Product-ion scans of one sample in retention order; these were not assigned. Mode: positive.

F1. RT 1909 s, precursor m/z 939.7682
196.931:3 217.037:26 225.123:3 234.976:59 291.147:4 297.291:2 338.770:6 339.419:10 355.074:5 357.248:8 425.294:3 427.459:11 435.475:34 505.433:13 515.547:22 571.411:57 585.577:2 589.372:19 641.628:100 642.668:4 658.618:3 659.479:30 703.821:6 937.997:17

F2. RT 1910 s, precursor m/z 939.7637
197.071:18 217.053:31 234.951:91 253.241:7 255.098:5 281.145:4 283.187:4 291.250:14 309.189:2 337.334:23 338.957:6 351.667:5 357.414:22 407.091:37 407.868:18 427.484:17 435.363:50 436.439:5 491.562:10 505.276:34 506.522:3 507.477:3 515.378:38 516.513:8 571.435:100 572.506:9 585.376:14 586.698:2 589.396:33 590.626:3 641.456:41 642.554:18 659.619:31 660.581:10 723.461:9 922.556:5

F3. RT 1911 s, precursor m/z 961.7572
256.979:54 457.454:12 527.583:30 528.600:4 593.249:14 611.778:5 663.883:6 681.537:16 682.773:4 746.021:100 746.985:30 751.904:4 960.039:17

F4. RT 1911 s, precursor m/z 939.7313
217.110:24 227.131:4 235.081:89 291.260:13 339.269:8 373.379:5 409.132:17 435.484:41 436.487:19 505.531:21 515.483:28 571.416:100 572.619:10 585.378:18 589.424:41 641.401:24 642.687:21 659.246:15 660.658:6 811.630:3 921.884:11 937.721:20

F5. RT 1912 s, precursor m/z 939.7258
216.971:32 235.082:51 277.219:3 339.178:6 357.253:7 407.388:27 435.445:21 505.308:18 515.417:16 569.489:3 571.407:54 572.284:9 585.436:18 589.466:25 590.282:4 641.504:33 659.573:15 660.559:6 723.696:3 937.614:100

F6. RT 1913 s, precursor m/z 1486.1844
485.187:2 609.482:3 681.531:2 891.821:5 900.067:2 961.735:18 1053.853:10 1115.878:5 1137.849:19 1138.782:2 1205.881:2 1207.920:100 1208.825:5 1468.214:5

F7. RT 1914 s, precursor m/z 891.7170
257.037:96 457.474:63 458.407:6 593.380:16 610.282:5 611.437:67 675.819:100 676.741:16 889.614:12

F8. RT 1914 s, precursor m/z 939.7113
211.099:12 216.989:18 235.124:49 237.145:4 283.169:3 291.105:5 292.253:5 337.384:3 339.408:13 355.169:3 389.377:16 435.402:88 505.215:18 515.259:26 571.596:100 585.267:14 589.340:58 641.468:61 659.509:40 660.717:10 723.662:9 811.670:5 922.012:8 936.765:2 937.751:92

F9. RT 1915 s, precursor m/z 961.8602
256.971:100 457.513:35 527.426:72 528.539:17 593.253:5 611.176:8 663.382:14 681.423:24 682.478:14 683.753:5 728.176:10 745.940:70 747.088:30 748.052:14 808.018:14 808.740:6 959.775:16

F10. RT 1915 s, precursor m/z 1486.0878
485.164:2 609.471:3 681.636:4 891.822:6 961.917:19 962.939:3 1054.007:9 1115.856:7 1116.919:2 1137.895:14 1138.927:5 1207.804:100 1208.988:22 1468.115:6

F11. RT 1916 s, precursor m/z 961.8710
257.012:53 457.550:21 527.552:66 593.417:23 611.438:24 612.451:13 663.525:8 681.703:56 682.563:10 683.586:11 727.971:9 745.894:100 747.087:20 807.960:6 809.035:10 959.784:21

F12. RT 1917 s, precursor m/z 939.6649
217.056:7 235.073:23 337.354:8 389.713:2 427.481:8 435.421:21 505.521:12 515.430:7 571.392:28 585.585:8 588.826:9 589.696:18 641.492:10 642.471:7 659.362:14 936.600:15 937.677:100

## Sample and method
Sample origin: Natrarchaeobius chitinivorans
MS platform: LTQ XL
Setting: hypersaline lake isolate
Material: archaeal biomass lipid extract
Title: Lipidome of archaea From Hypersaline Lakes2
